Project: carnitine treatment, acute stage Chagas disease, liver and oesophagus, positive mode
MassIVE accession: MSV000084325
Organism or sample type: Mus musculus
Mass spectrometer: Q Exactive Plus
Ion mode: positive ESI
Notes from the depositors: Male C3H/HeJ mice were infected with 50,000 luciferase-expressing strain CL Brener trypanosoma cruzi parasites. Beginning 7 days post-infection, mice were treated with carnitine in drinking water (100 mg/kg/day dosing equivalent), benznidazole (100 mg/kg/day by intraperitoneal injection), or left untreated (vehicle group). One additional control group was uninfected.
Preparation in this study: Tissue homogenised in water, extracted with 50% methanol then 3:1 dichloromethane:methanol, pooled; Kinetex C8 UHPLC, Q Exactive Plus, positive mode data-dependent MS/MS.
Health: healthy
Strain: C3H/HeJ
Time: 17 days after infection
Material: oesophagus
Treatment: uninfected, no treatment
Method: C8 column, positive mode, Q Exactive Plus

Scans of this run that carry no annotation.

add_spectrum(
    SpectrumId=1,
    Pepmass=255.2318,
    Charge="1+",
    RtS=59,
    data=[(55.0549, 70), (57.0706, 100), (67.0549, 61), (69.0704, 88), (81.0339, 76), (81.0703, 83), (83.0860, 62), (84.0812, 86), (95.0858, 70), (182.0965, 84)]
)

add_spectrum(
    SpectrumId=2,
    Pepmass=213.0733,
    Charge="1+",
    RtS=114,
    data=[(56.9655, 63), (70.0656, 98), (86.0968, 70), (88.0760, 86), (95.0858, 76), (172.9525, 77), (188.9244, 100), (193.9297, 98), (211.1446, 69), (213.0727, 67)]
)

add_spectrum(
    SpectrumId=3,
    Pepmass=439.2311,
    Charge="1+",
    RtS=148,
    data=[(67.0549, 3), (79.0547, 3), (81.0340, 2), (81.0704, 3), (91.0545, 3), (95.0496, 3), (107.0493, 2), (123.0554, 2), (395.2029, 2), (439.2299, 100)]
)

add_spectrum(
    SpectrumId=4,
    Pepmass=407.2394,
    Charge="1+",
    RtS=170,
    data=[(407.2392, 100)]
)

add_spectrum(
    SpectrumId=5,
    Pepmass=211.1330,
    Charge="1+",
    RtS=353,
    data=[(55.0549, 61), (67.0548, 100), (70.0656, 81), (81.0340, 97), (81.0703, 91), (88.9529, 72), (93.0701, 68), (95.0859, 61), (114.0661, 67), (164.1066, 61)]
)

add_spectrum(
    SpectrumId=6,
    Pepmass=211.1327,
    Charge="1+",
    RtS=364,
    data=[(55.0549, 75), (67.0548, 84), (70.0657, 82), (81.0339, 85), (81.0703, 100), (83.0496, 90), (84.9600, 74), (113.9638, 76), (164.1068, 81), (189.0138, 79)]
)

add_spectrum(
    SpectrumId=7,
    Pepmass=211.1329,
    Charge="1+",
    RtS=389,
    data=[(67.0548, 86), (70.0657, 70), (81.0339, 72), (81.0703, 84), (93.0702, 63), (186.9656, 100), (187.9162, 66), (188.9244, 69), (189.0141, 70), (193.9298, 80)]
)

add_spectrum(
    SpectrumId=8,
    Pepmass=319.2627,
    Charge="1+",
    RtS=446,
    data=[(67.0548, 50), (79.0546, 31), (81.0703, 63), (91.0545, 32), (93.0702, 44), (95.0858, 58), (105.0700, 31), (119.0852, 24), (121.1013, 31), (319.2614, 100)]
)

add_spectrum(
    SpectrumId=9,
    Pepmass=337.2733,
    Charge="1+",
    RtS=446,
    data=[(55.0549, 56), (67.0548, 69), (69.0705, 69), (81.0703, 100), (83.0859, 47), (93.0703, 34), (95.0858, 82), (97.1014, 29), (109.1013, 41), (337.2721, 95)]
)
